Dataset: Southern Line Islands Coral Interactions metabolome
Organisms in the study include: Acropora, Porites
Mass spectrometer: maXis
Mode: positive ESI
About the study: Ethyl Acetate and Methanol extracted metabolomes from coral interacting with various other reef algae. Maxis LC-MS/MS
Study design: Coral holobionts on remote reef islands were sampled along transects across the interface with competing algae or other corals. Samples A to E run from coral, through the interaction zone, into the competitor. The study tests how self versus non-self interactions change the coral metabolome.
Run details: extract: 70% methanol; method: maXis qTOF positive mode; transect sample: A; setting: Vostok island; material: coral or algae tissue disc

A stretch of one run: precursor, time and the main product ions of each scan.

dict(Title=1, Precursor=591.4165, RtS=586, peak_mz=[589.5151, 589.4321, 588.4974, 588.4399, 531.3696, 518.6772, 479.2496, 459.4103, 367.1300, 363.2048, 163.1441, 151.1106, 151.0348, 123.0414], rel=[43, 39, 60, 53, 100, 42, 36, 38, 40, 36, 39, 40, 36, 40])

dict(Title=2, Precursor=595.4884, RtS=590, peak_mz=[593.5042, 592.4349, 487.3242, 268.9940, 264.1662, 264.1239, 262.1098, 254.2927, 234.1069, 220.0979, 192.1292, 158.9657, 142.0955, 133.9818], rel=[25, 15, 13, 13, 16, 100, 21, 18, 16, 12, 18, 14, 13, 14])

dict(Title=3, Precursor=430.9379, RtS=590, peak_mz=[429.3803, 429.3334, 429.2634, 301.1071, 297.2204, 297.0935, 294.1094, 276.1509, 261.2421, 251.1625, 227.1069, 226.9492, 186.0869, 158.9630], rel=[22, 31, 34, 14, 15, 16, 15, 15, 18, 15, 14, 100, 16, 37])

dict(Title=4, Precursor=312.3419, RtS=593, peak_mz=[294.2903, 291.6942, 267.2861, 252.2009, 252.0623, 243.2018, 210.7964, 200.0313, 175.0343, 137.1311, 137.0966, 123.1160, 123.0410, 112.0092], rel=[57, 89, 83, 83, 72, 62, 36, 70, 34, 92, 100, 77, 53, 85])

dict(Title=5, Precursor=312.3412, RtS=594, peak_mz=[310.2170, 270.2849, 266.3010, 230.2250, 178.1660, 177.1606, 160.9973, 152.0854, 137.1311, 123.1227, 121.0707, 107.9640, 105.0677, 65.0396], rel=[58, 63, 70, 100, 60, 63, 80, 92, 70, 63, 90, 62, 65, 68])

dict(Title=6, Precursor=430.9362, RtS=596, peak_mz=[429.3301, 428.2455, 415.2744, 412.2475, 354.1680, 311.9231, 307.1562, 226.9476, 205.0849, 163.1537, 158.9621, 151.1174, 149.0205, 90.9809], rel=[28, 20, 20, 21, 21, 24, 20, 55, 19, 19, 100, 20, 30, 24])

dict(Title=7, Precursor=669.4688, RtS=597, peak_mz=[667.5388, 613.4713, 612.8876, 571.4910, 559.4944, 557.4982, 471.3494, 420.9334, 319.2173, 310.1410, 297.2040, 226.9494, 195.1353, 100.1167], rel=[61, 62, 64, 58, 100, 58, 60, 61, 60, 78, 60, 84, 64, 62])

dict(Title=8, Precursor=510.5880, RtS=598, peak_mz=[508.5490, 508.3321, 507.3341, 493.5515, 492.5548, 470.3321, 286.3095, 284.2928, 282.3165, 268.2976, 259.2833, 258.2777, 254.2865, 252.2708], rel=[100, 25, 25, 18, 30, 19, 17, 19, 54, 15, 15, 41, 28, 17])

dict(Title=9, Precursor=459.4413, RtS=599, peak_mz=[457.4064, 457.3354, 399.3572, 371.2345, 331.1546, 316.2336, 305.1338, 293.2055, 278.1489, 233.0361, 205.0849, 189.0828, 149.0472, 111.0822], rel=[100, 42, 37, 30, 30, 32, 32, 31, 34, 36, 31, 32, 38, 31])

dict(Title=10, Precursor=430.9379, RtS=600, peak_mz=[429.3099, 429.2707, 410.2696, 340.3597, 277.1473, 236.0905, 226.9484, 224.2036, 167.0924, 158.9650, 149.0283, 135.0460, 123.1624, 123.0454], rel=[35, 36, 23, 32, 23, 26, 23, 25, 22, 100, 25, 27, 29, 22])

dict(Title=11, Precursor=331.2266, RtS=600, peak_mz=[329.2269, 315.1867, 287.1163, 272.2321, 263.3147, 263.1242, 241.2749, 226.1241, 203.1228, 177.0917, 157.0791, 149.1055, 131.0809, 123.0763], rel=[71, 64, 61, 59, 100, 64, 66, 63, 79, 80, 80, 68, 75, 63])

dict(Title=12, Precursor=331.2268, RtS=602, peak_mz=[329.1877, 303.2730, 293.2123, 273.0998, 271.1494, 263.0854, 229.1209, 227.0078, 209.2157, 188.0087, 162.0648, 146.0950, 121.1035, 111.0801], rel=[68, 55, 72, 100, 72, 62, 75, 23, 68, 64, 81, 64, 60, 85])

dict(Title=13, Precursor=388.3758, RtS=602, peak_mz=[371.1899, 333.2042, 331.1972, 315.2362, 294.3381, 291.1336, 265.2237, 257.1851, 240.0398, 198.0600, 182.0445, 175.0633, 133.0251, 123.1116], rel=[78, 96, 94, 82, 100, 82, 78, 86, 84, 80, 76, 76, 80, 94])

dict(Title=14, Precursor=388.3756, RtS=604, peak_mz=[345.2491, 343.1922, 341.1929, 333.2105, 331.1954, 321.1716, 319.1202, 260.1383, 257.0432, 251.1357, 220.1109, 206.0933, 123.0433, 109.1057], rel=[87, 72, 84, 72, 75, 80, 72, 79, 82, 82, 82, 77, 80, 100])

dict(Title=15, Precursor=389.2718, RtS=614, peak_mz=[374.3383, 359.1909, 355.1810, 334.1977, 331.3439, 331.2588, 321.1449, 291.2702, 259.1626, 225.0455, 203.1460, 184.9785, 163.0778, 109.1048], rel=[61, 58, 57, 52, 81, 53, 51, 63, 60, 57, 58, 100, 61, 63])

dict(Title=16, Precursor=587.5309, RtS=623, peak_mz=[585.5044, 584.4711, 583.8751, 567.4646, 527.4552, 524.6704, 521.4047, 500.4951, 414.8412, 331.7410, 319.2202, 242.9220, 186.1245, 108.0858], rel=[100, 28, 21, 25, 25, 21, 22, 25, 22, 27, 24, 21, 21, 21])

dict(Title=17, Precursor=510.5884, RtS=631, peak_mz=[508.5800, 508.5522, 508.3301, 507.5907, 507.3268, 493.5553, 464.5250, 286.3091, 284.2912, 282.3170, 258.2777, 256.2612, 254.2830, 151.1515], rel=[85, 100, 37, 34, 44, 20, 20, 26, 24, 44, 40, 38, 34, 28])

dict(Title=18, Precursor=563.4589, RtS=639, peak_mz=[561.4534, 561.3614, 561.3254, 560.3859, 520.5720, 510.5639, 467.3304, 451.2933, 353.2020, 294.1693, 251.1465, 226.9498, 163.1510, 158.9638], rel=[34, 47, 35, 25, 50, 27, 23, 63, 29, 32, 21, 100, 24, 38])

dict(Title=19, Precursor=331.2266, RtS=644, peak_mz=[329.1904, 311.2329, 295.2148, 286.3126, 273.1694, 240.2758, 183.0648, 175.0764, 170.9255, 158.1120, 119.0584, 109.1000, 109.0594, 91.0536], rel=[90, 92, 56, 65, 90, 65, 67, 92, 60, 100, 75, 62, 75, 75])

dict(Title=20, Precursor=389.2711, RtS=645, peak_mz=[387.2891, 387.2412, 387.2018, 363.2515, 352.8195, 331.1967, 331.1569, 329.2019, 255.1703, 249.1023, 215.0585, 204.1780, 158.0846, 127.0460], rel=[66, 100, 83, 68, 66, 80, 68, 86, 66, 71, 74, 68, 68, 69])

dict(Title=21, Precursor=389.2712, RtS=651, peak_mz=[374.0764, 371.2139, 333.2015, 303.2266, 303.1525, 277.1414, 237.1015, 233.1187, 203.1006, 190.0918, 166.0858, 165.0818, 165.0485, 111.0804], rel=[75, 76, 91, 69, 93, 76, 71, 73, 75, 71, 73, 75, 73, 100])

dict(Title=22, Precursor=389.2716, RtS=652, peak_mz=[387.2383, 345.2392, 341.1831, 331.2202, 330.2862, 329.1983, 305.2558, 270.2034, 264.9648, 263.1019, 258.1790, 192.0756, 189.0939, 124.1253], rel=[65, 75, 52, 63, 54, 63, 75, 77, 62, 100, 73, 73, 60, 58])

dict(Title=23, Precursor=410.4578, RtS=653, peak_mz=[394.4407, 368.3908, 307.2377, 265.0198, 242.2469, 237.1072, 209.0864, 200.1976, 186.1834, 181.0819, 159.1541, 158.1541, 138.1306, 137.1149], rel=[56, 44, 50, 50, 49, 52, 58, 44, 100, 45, 56, 77, 46, 44])

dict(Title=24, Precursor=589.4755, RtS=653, peak_mz=[587.5023, 587.4229, 586.5159, 530.4305, 527.4156, 503.4183, 495.3366, 472.3486, 429.2350, 407.1716, 303.0966, 221.1180, 137.1242, 107.0870], rel=[80, 100, 75, 49, 50, 49, 49, 52, 48, 47, 47, 52, 48, 51])

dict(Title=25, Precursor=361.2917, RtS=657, peak_mz=[359.2529, 359.2269, 313.2282, 305.2145, 301.1758, 268.2857, 235.1370, 226.9430, 193.1162, 158.9613, 125.0937, 113.0585, 104.9676, 102.9544], rel=[58, 70, 82, 67, 63, 57, 75, 57, 58, 100, 68, 67, 67, 72])

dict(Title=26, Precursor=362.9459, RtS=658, peak_mz=[361.2719, 361.2293, 361.1913, 346.2527, 343.2109, 265.1425, 264.2002, 264.0902, 226.9517, 174.9078, 158.9626, 137.0540, 124.0851, 81.0195], rel=[55, 61, 24, 14, 14, 13, 12, 20, 24, 16, 100, 12, 12, 13])

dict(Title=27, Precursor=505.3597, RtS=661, peak_mz=[503.4105, 503.3727, 503.3610, 503.3210, 486.4810, 443.3539, 441.4063, 417.2902, 361.2699, 284.2889, 264.0937, 256.2625, 239.0941, 193.0888], rel=[92, 63, 55, 100, 46, 55, 43, 50, 68, 49, 52, 57, 44, 47])

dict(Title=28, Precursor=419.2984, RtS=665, peak_mz=[417.4551, 417.2666, 417.1276, 371.2546, 333.1683, 286.3193, 276.1457, 264.9690, 217.0411, 191.0641, 171.0648, 169.0429, 139.8969, 90.9817], rel=[48, 100, 46, 52, 47, 46, 44, 47, 45, 48, 44, 49, 55, 46])

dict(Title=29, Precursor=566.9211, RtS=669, peak_mz=[565.3896, 565.3745, 564.4128, 563.4126, 438.2523, 362.9518, 289.1686, 284.3094, 282.3384, 251.1880, 231.0137, 227.9645, 226.9626, 158.9703], rel=[17, 30, 32, 23, 11, 16, 13, 17, 20, 12, 11, 15, 100, 48])

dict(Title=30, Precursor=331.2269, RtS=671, peak_mz=[331.2297, 329.2078, 317.6780, 263.1733, 217.1720, 198.1342, 193.0988, 184.1439, 171.1103, 132.9930, 131.0695, 123.0871, 109.1080, 50.9947], rel=[100, 14, 13, 13, 11, 12, 11, 14, 12, 12, 15, 11, 11, 12])

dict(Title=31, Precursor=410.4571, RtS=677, peak_mz=[369.1435, 324.3781, 309.1045, 307.2142, 261.1944, 225.1106, 187.1986, 172.1961, 171.0670, 163.1507, 160.8930, 158.1590, 146.0989, 110.0721], rel=[35, 36, 39, 37, 45, 36, 34, 40, 36, 35, 34, 100, 40, 42])

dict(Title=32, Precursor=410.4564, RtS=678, peak_mz=[371.3758, 301.1527, 295.2478, 281.1090, 261.1136, 251.0899, 249.1320, 237.1191, 193.0909, 186.1862, 183.0764, 179.1123, 172.1734, 158.1610], rel=[34, 38, 33, 33, 38, 33, 36, 33, 32, 36, 33, 44, 53, 100])

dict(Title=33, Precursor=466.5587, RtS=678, peak_mz=[464.3226, 463.3178, 434.7517, 408.2908, 337.1957, 312.1701, 297.1696, 295.1178, 275.1895, 242.2931, 179.1064, 176.0831, 159.0902, 116.0689], rel=[100, 95, 84, 79, 71, 75, 73, 79, 87, 68, 78, 68, 75, 75])

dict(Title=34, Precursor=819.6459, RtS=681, peak_mz=[819.6422, 817.5846, 816.5933, 815.5966, 685.4440, 537.5819, 536.5786, 508.5836, 475.9794, 293.1404, 239.1184, 158.0983, 157.0989, 136.0840], rel=[69, 76, 46, 54, 59, 92, 100, 58, 43, 67, 50, 64, 49, 42])

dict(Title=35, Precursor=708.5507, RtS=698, peak_mz=[706.5429, 687.4626, 664.4722, 663.4497, 646.6066, 608.3957, 607.3868, 551.3278, 495.2820, 455.2599, 350.2283, 255.1503, 242.9388, 226.9524], rel=[39, 35, 48, 79, 38, 57, 100, 81, 29, 29, 32, 32, 39, 34])

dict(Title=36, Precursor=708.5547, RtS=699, peak_mz=[706.5782, 706.1108, 705.5489, 705.5054, 704.5191, 672.6287, 663.4642, 608.4001, 607.4036, 551.3292, 337.1655, 311.2849, 216.9339, 147.0884], rel=[38, 36, 36, 34, 42, 38, 57, 63, 100, 50, 34, 42, 35, 38])

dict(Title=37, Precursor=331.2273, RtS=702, peak_mz=[329.1940, 317.1350, 308.1608, 273.1375, 271.1051, 211.1126, 196.0940, 177.0873, 153.0598, 137.0968, 121.9710, 111.0073], rel=[87, 71, 52, 75, 69, 65, 90, 62, 62, 17, 63, 100])

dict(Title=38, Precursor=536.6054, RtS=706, peak_mz=[534.8560, 534.6046, 534.5671, 534.3484, 534.2758, 492.5545, 482.5488, 469.3619, 447.2950, 316.1995, 299.3120, 284.3002, 282.3171, 254.2827], rel=[58, 66, 86, 66, 59, 100, 62, 68, 74, 57, 64, 93, 89, 89])

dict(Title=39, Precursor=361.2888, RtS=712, peak_mz=[345.1739, 316.1076, 303.1578, 295.1527, 261.1628, 245.1561, 233.1192, 223.1033, 221.1484, 219.1344, 158.9635, 156.1109, 137.0641, 121.0581], rel=[69, 94, 61, 66, 56, 53, 71, 77, 94, 53, 100, 70, 61, 54])

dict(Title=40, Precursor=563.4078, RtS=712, peak_mz=[561.4540, 561.4207, 561.3300, 560.4418, 548.5839, 532.3520, 510.5775, 454.5197, 427.3158, 307.1969, 284.3051, 273.1931, 226.9513, 158.9640], rel=[12, 15, 18, 9, 8, 9, 12, 9, 10, 11, 11, 8, 100, 22])

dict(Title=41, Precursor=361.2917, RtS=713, peak_mz=[359.2074, 313.1948, 294.1823, 272.1578, 270.1683, 227.0298, 226.9551, 211.0892, 163.0781, 158.9611, 124.1190, 123.0434, 99.0822, 90.9737], rel=[49, 37, 35, 47, 40, 39, 42, 34, 34, 100, 38, 40, 58, 44])

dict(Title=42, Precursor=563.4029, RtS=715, peak_mz=[561.4417, 561.3756, 522.5968, 462.2305, 448.1958, 319.1902, 291.0771, 284.2978, 282.3132, 277.1900, 226.9520, 158.9650, 149.9995, 140.1548], rel=[18, 49, 16, 14, 14, 19, 14, 16, 30, 15, 100, 54, 14, 13])

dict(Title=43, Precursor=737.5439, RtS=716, peak_mz=[735.5067, 523.6089, 522.6000, 465.2189, 454.4929, 430.9232, 397.0591, 391.2867, 386.8651, 362.9156, 313.1911, 226.9509, 209.1273, 158.9782], rel=[58, 94, 57, 73, 81, 61, 55, 77, 55, 74, 64, 100, 62, 56])

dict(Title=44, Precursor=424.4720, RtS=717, peak_mz=[386.1802, 365.2006, 359.0329, 335.1849, 191.1555, 175.0719, 172.1683, 170.1272, 166.0629, 154.1548, 137.0989, 111.1141, 109.1049, 107.0461], rel=[67, 51, 46, 80, 51, 52, 100, 53, 46, 51, 48, 59, 56, 49])

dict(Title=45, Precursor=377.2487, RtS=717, peak_mz=[375.2496, 375.2167, 319.2220, 303.1321, 263.1155, 257.1542, 251.1224, 247.1044, 237.1079, 219.1401, 195.0943, 171.1203, 109.0987, 107.9695], rel=[100, 79, 55, 47, 89, 55, 51, 55, 49, 47, 49, 58, 52, 97])

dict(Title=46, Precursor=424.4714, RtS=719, peak_mz=[320.1473, 296.3375, 272.2955, 238.1172, 235.1249, 221.1571, 205.0799, 200.2094, 189.1683, 181.0833, 180.0660, 179.1457, 172.1665, 124.1234], rel=[32, 38, 35, 34, 34, 34, 36, 38, 34, 45, 40, 38, 100, 36])

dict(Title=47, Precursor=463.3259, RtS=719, peak_mz=[461.7843, 461.3610, 461.3131, 461.2773, 461.2198, 443.3480, 404.2701, 391.2738, 337.1555, 333.3307, 319.1935, 233.1889, 153.0472, 137.0970], rel=[43, 93, 81, 100, 40, 53, 41, 41, 60, 53, 46, 43, 44, 42])

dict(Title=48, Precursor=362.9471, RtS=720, peak_mz=[361.2831, 361.2507, 361.1954, 303.2140, 296.1778, 277.1585, 251.0918, 247.1366, 226.9604, 207.1422, 191.0782, 158.9688, 137.0603, 119.0827], rel=[100, 72, 19, 16, 13, 13, 22, 19, 41, 18, 16, 62, 15, 16])

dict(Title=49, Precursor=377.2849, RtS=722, peak_mz=[375.2633, 359.3492, 331.2054, 319.2118, 317.1968, 317.1213, 263.1713, 228.1529, 130.0428, 124.0951, 123.0442, 121.0519, 108.0784, 107.9750], rel=[100, 41, 39, 40, 40, 47, 53, 41, 39, 38, 40, 38, 38, 42])

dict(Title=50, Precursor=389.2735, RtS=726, peak_mz=[387.2218, 370.3661, 344.1637, 341.1924, 321.1663, 317.1689, 287.1603, 273.1657, 251.0906, 247.1287, 209.0777, 152.8474, 145.1056, 123.1185], rel=[100, 33, 38, 62, 34, 36, 38, 33, 31, 31, 35, 35, 34, 35])

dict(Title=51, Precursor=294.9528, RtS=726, peak_mz=[293.2276, 293.1738, 293.1373, 235.1222, 226.9574, 198.1329, 165.0840, 162.0852, 158.9639, 150.1257, 149.1299, 123.0440, 101.0549, 90.9785], rel=[24, 63, 100, 25, 42, 25, 29, 34, 93, 30, 26, 33, 27, 27])

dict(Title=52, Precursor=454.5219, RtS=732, peak_mz=[452.4939, 436.4897, 396.1465, 371.1637, 254.2860, 226.2490, 200.2006, 196.1107, 180.9534, 167.1106, 158.9609, 124.1187, 122.1002, 118.1280], rel=[61, 100, 45, 49, 92, 80, 48, 41, 41, 42, 41, 78, 53, 57])

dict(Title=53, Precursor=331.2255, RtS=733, peak_mz=[329.1771, 273.1468, 256.1271, 242.1325, 240.2778, 240.1760, 201.9217, 189.2002, 188.1067, 178.1018, 167.1072, 100.0457, 90.9986, 53.9138], rel=[56, 100, 57, 51, 81, 70, 60, 71, 67, 52, 63, 67, 90, 56])

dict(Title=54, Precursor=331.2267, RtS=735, peak_mz=[331.2271, 298.2215, 289.2263, 275.1474, 273.1798, 269.1189, 256.0920, 217.0929, 215.0011, 175.1541, 173.0294, 158.1118, 137.0986, 108.0855], rel=[100, 10, 8, 6, 9, 7, 7, 6, 7, 6, 8, 7, 9, 6])

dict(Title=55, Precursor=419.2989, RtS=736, peak_mz=[419.2995, 417.3137, 417.2654, 417.2264, 416.9501, 405.2496, 349.2144, 331.3208, 293.1527, 289.1555, 265.1241, 249.2267, 195.1093, 155.0756], rel=[100, 51, 30, 19, 15, 16, 16, 14, 18, 14, 22, 19, 16, 14])

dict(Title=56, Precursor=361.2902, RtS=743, peak_mz=[361.2888, 359.2173, 345.1720, 341.2155, 324.3796, 288.1819, 273.1379, 268.3148, 261.1602, 188.1129, 158.9662, 111.0039, 102.9557, 90.9818], rel=[100, 57, 56, 52, 71, 59, 59, 59, 67, 63, 87, 52, 48, 51])

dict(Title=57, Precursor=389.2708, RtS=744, peak_mz=[387.2451, 345.2903, 333.2547, 333.2154, 331.1970, 329.1760, 321.2507, 303.2137, 293.1777, 287.1529, 253.1530, 221.0815, 178.9933, 133.1068], rel=[100, 73, 62, 63, 96, 59, 75, 60, 62, 63, 60, 62, 63, 62])

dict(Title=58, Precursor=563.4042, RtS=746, peak_mz=[561.4500, 561.3877, 561.3738, 561.3552, 561.3332, 560.3981, 383.0788, 337.1719, 284.2941, 282.3199, 256.2785, 237.1214, 226.9531, 158.9654], rel=[15, 26, 15, 21, 18, 13, 11, 14, 38, 11, 13, 12, 100, 16])

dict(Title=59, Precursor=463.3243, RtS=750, peak_mz=[461.3551, 461.3242, 461.2776, 461.2475, 460.3391, 435.3577, 403.3107, 401.3050, 399.3874, 293.2038, 249.1743, 189.1496, 175.1249, 153.0944], rel=[100, 96, 60, 69, 61, 42, 45, 44, 44, 40, 41, 40, 46, 40])

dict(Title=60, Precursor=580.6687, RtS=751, peak_mz=[578.5983, 577.3796, 510.5550, 493.5567, 492.5521, 310.3062, 284.2914, 283.3087, 282.3191, 268.3015, 256.2642, 254.2875, 242.9260, 226.9503], rel=[30, 28, 25, 38, 55, 24, 30, 30, 100, 44, 47, 37, 37, 56])
